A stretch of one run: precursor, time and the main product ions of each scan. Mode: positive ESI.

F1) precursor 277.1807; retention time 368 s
#m/z,I (%)
137.0630,100
109.0662,11
109.1050,10
119.0887,10
123.1217,7
177.1296,7
147.1243,7
138.0652,7
117.0768,6
161.1028,6
125.0627,6
218.1087,6
175.1422,5
149.0986,5
147.1064,5
163.0903,5
173.1346,5
97.0732,5
166.0917,4
233.1268,4
175.1179,4

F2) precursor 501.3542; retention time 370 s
#m/z,I (%)
501.3524,100
445.2710,17
443.2450,7
499.3404,5
146.9852,5
104.1125,2
184.0749,1
446.2663,1
483.3422,1
369.3125,1
444.2604,1
161.1391,1
157.0977,1
149.1321,1
445.1648,1
194.9988,1
389.2334,1
164.9929,1
165.1317,1
206.0471,1
106.0719,1
137.0449,1

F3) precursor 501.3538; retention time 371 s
#m/z,I (%)
501.3493,100
445.2692,17
443.2415,8
104.1097,6
499.3326,5
146.9850,4
184.0777,4
351.3108,3
204.1023,3
121.1078,2
213.1260,2
279.2088,2
185.1257,2
444.2518,2
201.0469,2
213.1668,2
255.2146,2
158.9601,1
197.0803,1
186.0300,1
165.0949,1
442.3414,1

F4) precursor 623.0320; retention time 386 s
#m/z,I (%)
540.0061,100
623.0320,89
477.9864,39
558.0200,29
393.9696,24
475.9933,23
415.9677,17
455.9867,15
413.9731,15
331.9536,13
351.9566,12
541.0110,10
289.9421,7
287.9479,7
457.9898,7
478.9750,7
395.9619,6
353.9573,6
333.9516,6
269.9434,5
559.0243,5
290.9210,4

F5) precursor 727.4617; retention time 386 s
#m/z,I (%)
727.4572,100
184.0721,2
431.2993,1
337.2370,1
164.9261,1
291.2398,1
375.2533,1
164.9059,1
413.3189,1
724.5048,1
430.2879,1
109.0952,1
292.2184,1
399.2251,1
137.1409,1
169.1090,1
248.2073,1
408.2597,1
217.0875,1
283.0975,1
507.2364,1
137.0498,1

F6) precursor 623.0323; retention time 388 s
#m/z,I (%)
540.0065,100
623.0336,93
477.9896,39
558.0168,33
393.9715,21
455.9858,20
475.9944,18
541.0070,14
331.9521,12
413.9748,12
415.9663,11
351.9541,8
289.9434,8
395.9708,6
457.9864,6
311.9435,6
353.9517,6
559.0219,5
478.9771,5
329.9617,5
333.9459,5
539.8770,4

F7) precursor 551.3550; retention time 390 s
#m/z,I (%)
551.3537,100
184.0747,90
104.1098,11
185.0775,9
341.3065,8
461.2568,4

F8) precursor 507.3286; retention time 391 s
#m/z,I (%)
507.3283,100
184.0748,14
445.2712,4
104.1096,4
125.0051,3
155.0699,3
243.1223,2
127.0387,2
119.0924,1
192.1136,1
382.1841,1
461.2607,1
171.0662,1
184.0242,1
259.1180,1
175.1483,1
243.0781,1
505.3122,1
156.0744,1
444.2446,1
155.0155,1
367.3048,1

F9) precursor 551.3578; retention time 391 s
#m/z,I (%)
184.0753,100
551.3508,77
104.1104,13
185.0747,5

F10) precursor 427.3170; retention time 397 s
#m/z,I (%)
427.3200,100
425.3036,4
184.0766,3
166.0686,3
409.3217,3
145.0914,3
201.1697,3
412.2487,2
411.2617,2
104.1173,2
425.2676,2
231.1475,2
147.0346,2

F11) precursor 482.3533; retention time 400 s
#m/z,I (%)
184.0750,100
104.1099,44
125.0039,23
482.3511,17
341.3005,15
185.0800,14
310.3156,11
310.2931,8
161.1368,8
240.0995,7
480.3517,6
140.0748,5
105.1165,5
311.3246,5
175.1183,4
95.0942,4
165.1000,4

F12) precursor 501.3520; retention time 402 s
#m/z,I (%)
501.3547,100
158.0607,9
146.0606,7
202.0448,7
104.1090,6
445.2726,5
146.0443,4
174.0356,4
173.0603,4
443.2860,4
130.0631,4
443.2520,4
203.0555,3
121.0719,3
202.0745,3
120.9710,3
175.1534,3
281.1402,3
216.1805,3
184.0489,3
371.2631,2
184.0836,2

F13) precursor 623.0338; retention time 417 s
#m/z,I (%)
623.0315,100
540.0039,99
477.9906,42
558.0150,36
393.9716,31
455.9836,22
413.9765,22
475.9941,21
541.0057,16
331.9529,16
415.9728,14
184.0737,14
457.9802,8
291.9420,8
289.9392,8
353.9571,7
411.9861,7
351.9574,7
329.9609,7
478.9877,6
290.9258,6
245.9351,5

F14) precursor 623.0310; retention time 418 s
#m/z,I (%)
540.0033,100
623.0332,95
477.9903,54
558.0163,30
393.9710,25
475.9931,24
455.9801,18
415.9691,16
413.9776,15
331.9546,13
541.0107,11
289.9459,10
351.9595,10
184.0741,8
457.9828,7
349.9661,6
352.9459,6
478.9917,6
290.9264,6
125.9949,6
414.9576,6
274.9343,6

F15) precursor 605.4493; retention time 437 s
#m/z,I (%)
325.2102,100
326.2064,17
185.0809,10
184.0697,8
104.1081,7
165.0931,7
603.3230,6
184.0431,5
189.1385,5
337.2440,4
415.3194,4
208.1240,4
120.9569,4

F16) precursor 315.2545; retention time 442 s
#m/z,I (%)
184.0757,100
208.2061,62
209.2092,15
124.9990,8
185.0797,6
256.2567,5

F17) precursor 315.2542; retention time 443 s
#m/z,I (%)
184.0747,100
208.2065,68
185.0777,11
125.0009,7
209.2061,5

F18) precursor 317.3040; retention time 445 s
#m/z,I (%)
184.0751,100
208.2065,70
125.0022,15
209.2107,14
185.0733,9

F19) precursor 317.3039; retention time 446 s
#m/z,I (%)
184.0763,100
208.2059,51
125.0023,20
209.2101,10
185.0811,8
97.0973,5
197.0697,5

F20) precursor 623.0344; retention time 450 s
#m/z,I (%)
540.0017,100
623.0341,94
477.9915,41
558.0132,29
475.9909,22
393.9732,22
455.9838,22
331.9527,16
541.0103,16
413.9735,15
415.9762,12
351.9527,10
289.9416,10
478.9859,8
287.9466,8
457.9898,7
291.9401,7
333.9529,6
395.9787,6
373.9720,6
269.9345,6
247.9297,5

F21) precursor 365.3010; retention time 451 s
#m/z,I (%)
365.3012,100
159.1194,7
147.1242,6
138.0354,6
95.0913,5
153.0084,5
213.1602,5
169.0363,5

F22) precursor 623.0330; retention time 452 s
#m/z,I (%)
623.0327,100
540.0013,87
477.9891,43
558.0171,32
475.9900,22
393.9692,22
455.9868,21
541.0095,15
413.9753,15
415.9717,15
331.9555,14
391.9774,8
457.9867,7
289.9423,7
351.9511,7
329.9565,6
309.9494,5
479.0012,5
371.9694,5
394.9753,4
353.9576,4
373.9604,4

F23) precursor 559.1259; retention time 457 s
#m/z,I (%)
559.1295,100
301.0573,7
300.0671,6
227.0384,6
225.0536,5
226.0379,4
223.0596,3
302.0634,3
358.0652,3
287.0060,3
357.0722,3
301.2235,2
355.0690,2
356.0732,2
225.0296,2
224.9979,2
359.0694,2
229.0449,2
301.2038,2
285.9880,2
556.3867,2
224.0624,2

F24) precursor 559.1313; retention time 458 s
#m/z,I (%)
559.1288,100
301.0607,11
223.0669,6
287.0081,6
357.0581,6
227.0379,6
226.0451,5
285.0077,5
356.0624,5
359.0720,5
260.0925,4
305.0150,4
184.0771,3
225.0624,3
226.0678,3
557.5629,3
133.0943,3
225.0165,3
358.2029,3
383.3059,3
287.9920,3
300.0583,2

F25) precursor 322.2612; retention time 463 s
#m/z,I (%)
184.0739,100
222.2177,33
125.0072,13
223.2296,11
185.0792,8
208.2067,7
109.1079,5
247.2410,5

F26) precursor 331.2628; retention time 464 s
#m/z,I (%)
184.0748,100
222.2219,55
223.2240,16
125.0042,15
185.0805,5

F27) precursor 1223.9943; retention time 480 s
#m/z,I (%)
423.3209,100
441.3323,32
424.3243,31
442.3357,9
464.3477,5
823.6570,5
425.3296,5

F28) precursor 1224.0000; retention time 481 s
#m/z,I (%)
423.3200,100
424.3228,31
441.3334,29
697.5258,13
442.3434,12
424.2829,9
464.3547,8
698.5242,6
425.3162,6
424.2487,6

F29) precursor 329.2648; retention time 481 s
#m/z,I (%)
184.0762,100
236.2367,47
208.2059,15
209.2143,12
237.2459,11
222.2158,9
185.0824,8
125.0011,7
257.2741,6
256.2477,5
327.0870,5
186.0787,4
286.2756,4

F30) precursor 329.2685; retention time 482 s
#m/z,I (%)
184.0726,100
236.2383,47
208.2073,27
125.0023,9
237.2345,9
185.0762,8
222.2276,6
286.2780,5
256.2611,5

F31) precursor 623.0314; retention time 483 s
#m/z,I (%)
540.0068,100
623.0333,86
477.9931,50
475.9951,29
558.0161,28
393.9716,23
455.9808,22
413.9772,19
415.9655,13
331.9546,13
541.0125,9
457.9832,8
395.9693,7
290.9265,7
559.0221,7
125.9938,6
291.9415,6
351.9550,6
333.9477,6
311.9501,6
292.9207,6
349.9650,5

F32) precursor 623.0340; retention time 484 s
#m/z,I (%)
540.0066,100
623.0310,83
477.9887,45
558.0134,30
393.9699,27
476.0003,26
455.9888,20
415.9726,19
413.9734,17
331.9494,12
351.9631,11
541.0082,10
457.9879,9
204.9738,8
269.9380,8
353.9562,7
329.9569,7
289.9469,7
559.0208,7
333.9482,6
247.9357,6
411.9789,6

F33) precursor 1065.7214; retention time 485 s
#m/z,I (%)
204.0873,100
520.5101,49
264.2654,36
697.5253,34
186.0788,32
521.5206,19
205.0955,15
366.1436,14
698.5350,13
520.4406,12
638.4584,11
187.0757,10
639.4476,9
138.0571,8
522.5121,8
514.4791,8
282.2722,8
538.5151,7
698.4796,6
844.6122,6
265.2719,5
682.4813,5

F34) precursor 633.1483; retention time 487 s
#m/z,I (%)
633.1509,100
300.0576,6
285.0181,6
356.0676,5
329.2423,5
357.0637,4
358.0733,4
225.0481,3
359.0370,3
299.0685,3
223.0676,3
199.0174,3
361.0468,2
184.0745,2
631.4017,2
286.9905,2
364.2932,2
362.0324,2
303.2624,2
361.0199,2
630.4366,2
358.0239,2

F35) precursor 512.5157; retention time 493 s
#m/z,I (%)
512.5173,100
256.2688,2
283.2608,2
190.0414,1
286.2663,1
184.0812,1
181.0073,1
495.3339,1
191.0717,1
443.3276,1

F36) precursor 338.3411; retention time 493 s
#m/z,I (%)
184.0757,100
236.2410,43
208.2059,18
125.0004,15
237.2382,10
95.0914,9
338.3392,7
185.0721,7
209.2106,6
303.3022,5
264.2614,5
321.3078,5
142.1277,4

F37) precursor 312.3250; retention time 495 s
#m/z,I (%)
312.3256,100
130.1237,4

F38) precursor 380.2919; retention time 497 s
#m/z,I (%)
380.2941,100
352.2955,16
183.0665,9
196.0787,8
130.0633,7
184.0771,7
156.0851,6
353.3070,5
197.0822,4
378.3246,4
169.0966,4
198.0922,3
168.0794,3
159.1152,3
353.2491,3
182.0940,3
352.2157,2
175.1064,2
180.0545,2
210.1397,2
143.0721,2
273.0213,2

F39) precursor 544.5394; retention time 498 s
#m/z,I (%)
544.5420,100
542.5156,9
135.0047,8
282.2744,5
300.2845,5
294.8771,5
272.2579,5
472.4837,4
528.5336,4
500.4962,4
271.8867,4
95.0914,4
242.8505,4
264.2661,4
204.0140,4
526.4496,3
161.0900,3
498.5364,3

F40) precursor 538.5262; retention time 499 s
#m/z,I (%)
538.5330,100
264.2731,11
256.2673,7
200.9586,7
200.9387,5
536.4507,4
311.2906,4
495.3044,3
282.2853,3
265.2742,3
95.0946,3
149.0184,3
134.9801,3
211.0712,3
208.2076,2
163.0603,2
184.0737,2

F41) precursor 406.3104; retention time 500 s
#m/z,I (%)
406.3086,100
184.0758,19
378.3136,11
168.0858,7
135.0088,6
183.0711,5
196.0785,5
198.0938,5
264.2577,4
156.0857,4
224.1481,3
197.0804,3
182.0950,3
180.0791,2
130.0710,2
236.1963,2
166.0675,2
185.0723,2
170.0852,2
145.1113,2
144.0871,2
195.0986,2

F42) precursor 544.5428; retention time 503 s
#m/z,I (%)
544.5442,100
184.8886,13
135.0041,8
256.2626,7
142.9377,7
472.4597,5
226.8831,5
541.4310,5

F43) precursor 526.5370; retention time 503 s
#m/z,I (%)
526.5357,100
184.0727,14
269.3062,9
184.8840,9
524.5101,9
268.3075,7
142.9427,6
185.8751,6
182.8935,5
203.0942,5
137.0540,5
362.1907,5
507.5549,5
166.0612,5
523.4028,4

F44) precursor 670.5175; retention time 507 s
#m/z,I (%)
516.5112,100
184.0753,48
670.5089,32
517.5139,32
596.4695,19
498.4998,16
499.5148,13
516.4338,11
518.5111,7
125.0003,6
518.4681,6
597.4384,5
146.9864,5

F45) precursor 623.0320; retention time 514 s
#m/z,I (%)
623.0284,100
540.0080,79
477.9854,34
455.9850,25
558.0137,24
475.9950,24
393.9730,23
331.9501,20
415.9696,20
413.9793,19
351.9658,12
541.0082,11
373.9720,9
289.9492,9
457.9809,9
291.9449,8
343.2270,8
353.9555,8
311.9524,8
274.9388,7
559.0107,7
290.9270,7

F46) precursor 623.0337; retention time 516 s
#m/z,I (%)
623.0302,100
540.0029,90
477.9930,35
558.0162,35
475.9865,23
393.9689,23
351.9598,20
455.9880,16
541.0103,16
289.9465,14
415.9705,14
352.9444,12
413.9783,12
331.9494,11
291.9332,9
353.9480,8
245.9427,7
477.9205,6
494.0057,6
267.9383,6
478.9737,6
329.9508,6

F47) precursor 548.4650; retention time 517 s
#m/z,I (%)
548.4615,100
142.9400,14
546.5414,9
545.4161,8
545.5803,7
216.9182,7
296.8894,7
184.8900,6
293.1392,6
545.3499,5
132.9916,5
282.9214,5
137.0976,5
193.0585,5
505.4275,5
217.9230,4
529.3206,4

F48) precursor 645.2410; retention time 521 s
#m/z,I (%)
164.9228,100
142.9403,40
232.9101,31
184.0744,10
264.8466,10
642.4756,8
643.4890,6
166.9176,5
641.4860,4

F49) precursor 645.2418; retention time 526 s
#m/z,I (%)
164.9221,100
142.9403,33
232.9082,23
264.2726,13
164.8821,6
643.4701,6
264.2391,5
518.4562,5
200.9540,5
642.4630,5
233.9176,5
509.2881,5
262.2552,5
359.2165,4
575.4481,4
184.0797,4

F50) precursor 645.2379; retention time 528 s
#m/z,I (%)
164.9237,100
142.9416,29
232.9083,22
184.0668,17
264.2678,14
642.4348,9
642.4863,8
643.4520,8
643.4951,8
641.4536,7
97.1089,7
226.9544,7
643.5808,6
277.0525,6
164.8818,6
166.9164,5
215.1096,5
244.9793,5
170.9709,5
282.2787,5
518.4452,5
292.8800,5

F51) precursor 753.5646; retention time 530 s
#m/z,I (%)
753.5684,100
471.3192,26
427.3118,22
226.9506,15
471.2919,14
301.2146,11
164.9252,11
472.2958,10
184.0764,9
216.9311,7
472.3275,7
638.4507,6
325.2161,6
252.8797,6
157.0364,5
216.8882,5
618.2974,5
519.4387,5
638.3988,5
732.3643,4
200.9605,4
346.9527,4

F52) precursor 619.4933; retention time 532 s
#m/z,I (%)
540.0064,100
477.9907,50
558.0104,37
619.4988,27
393.9733,25
455.9879,24
335.2174,22
413.9732,19
415.9580,19
475.9987,18
415.9790,18
353.9584,18
331.9538,14
351.9534,12
395.9516,11
541.0156,10
195.1002,10
333.9398,8
457.9786,8
254.2265,8
617.4088,8
289.9369,8

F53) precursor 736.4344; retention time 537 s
#m/z,I (%)
158.9659,100
226.9496,81
532.4672,66
533.4788,21
200.9495,14
158.9320,7
309.8986,7
362.9129,6
534.4791,6
336.0977,6
367.2013,6
602.5179,5

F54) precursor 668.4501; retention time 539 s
#m/z,I (%)
532.4683,100
533.4673,27
226.9506,27
200.9537,14
158.9664,14
534.4207,6
665.5020,6
535.4706,6
282.2634,6
137.1239,5
610.4263,5
262.2321,5
270.9828,5
191.0595,5
230.2026,5
601.3454,4
387.2453,4

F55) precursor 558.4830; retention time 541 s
#m/z,I (%)
558.4822,100
282.2783,58
300.2922,49
264.2654,41
265.2703,32
256.2617,31
538.5211,18
539.5251,15
252.2673,14
283.2795,11
318.2960,11
253.2707,10
226.9532,10
556.5359,10
301.2902,10
158.9628,9
109.1090,7
265.2193,6
266.2667,6
520.5084,6
216.9207,6
184.8934,6

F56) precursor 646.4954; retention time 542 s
#m/z,I (%)
578.5068,100
576.4908,80
577.5045,35
579.5082,28
164.9238,18
580.5146,16
577.4255,14
578.4279,11
643.4893,10
216.9228,10
135.0111,9
532.3480,7
579.4081,7
576.3580,6
579.3739,6
644.4845,6
211.0469,6
200.9559,6
232.9084,6
532.4665,6
142.9433,6
215.1688,5

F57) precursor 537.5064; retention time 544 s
#m/z,I (%)
264.2685,100
262.2519,86
208.2054,32
265.2708,29
282.2778,27
263.2504,17
250.2486,17
252.2657,17
200.9489,16
280.2705,9
196.2044,8
256.2608,8
534.4731,8
264.2053,7
280.2347,7
109.1082,6
209.2162,6
107.0888,6
535.4809,6
281.2689,6
284.2701,5
253.2681,5

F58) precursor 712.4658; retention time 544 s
#m/z,I (%)
576.4974,100
578.5110,33
577.4919,30
528.4728,22
146.9856,20
652.4669,14
529.4842,13
200.9516,10
226.9512,8
579.3941,8
164.9183,8
579.4883,6
576.3286,5
709.4791,5
652.4051,5
530.4693,5
157.0159,5
174.9505,5
232.9084,5
576.3678,5
580.3877,4
653.4104,4

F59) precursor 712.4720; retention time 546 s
#m/z,I (%)
576.4965,100
577.5006,34
528.4753,25
652.4719,16
578.5106,15
200.9523,10
577.4231,10
529.4865,9
158.9669,7
232.9107,7
513.2342,7
146.9849,6
709.5914,5
164.9189,5
653.4533,5
546.4705,5
211.0621,4
412.8582,4
455.2972,4
710.5876,4
578.4236,4
579.4922,4

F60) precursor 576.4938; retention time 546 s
#m/z,I (%)
576.4958,100
211.0622,8
164.9293,4
573.5645,4
211.0349,4
226.9582,3
158.9671,3
511.3042,3
264.2679,3
574.4880,3
208.2059,2
558.4937,2

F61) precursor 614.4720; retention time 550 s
#m/z,I (%)
546.4836,100
177.0165,57
547.4832,42
545.3596,19
546.3594,18
548.4911,11
164.9208,8
142.9368,7
547.3367,7
612.6089,5
548.4507,5
614.4645,5
330.2091,5
611.4639,5

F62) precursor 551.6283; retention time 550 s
#m/z,I (%)
551.6274,100
208.2090,19
548.4724,19
264.2598,11
226.2159,10
252.2719,8
298.3297,8
549.4774,6
282.2784,5
296.3269,5
549.3945,5
209.2043,4
298.2808,4
314.3656,4
208.9757,4
144.9308,4
258.2203,4
537.4306,4
182.0464,4
222.2186,4
249.2155,4
131.0833,4

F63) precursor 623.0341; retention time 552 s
#m/z,I (%)
540.0021,100
623.0295,80
477.9876,55
558.0195,29
393.9610,22
475.9908,21
455.9867,21
413.9769,17
415.9629,14
331.9502,13
291.9409,12
351.9610,12
353.9560,12
289.9413,11
341.2078,11
395.9753,9
185.9531,9
541.0119,8
269.9410,7
559.0232,7
311.9388,7
354.9338,7

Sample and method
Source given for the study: animalia
Acquired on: maXis
Preparation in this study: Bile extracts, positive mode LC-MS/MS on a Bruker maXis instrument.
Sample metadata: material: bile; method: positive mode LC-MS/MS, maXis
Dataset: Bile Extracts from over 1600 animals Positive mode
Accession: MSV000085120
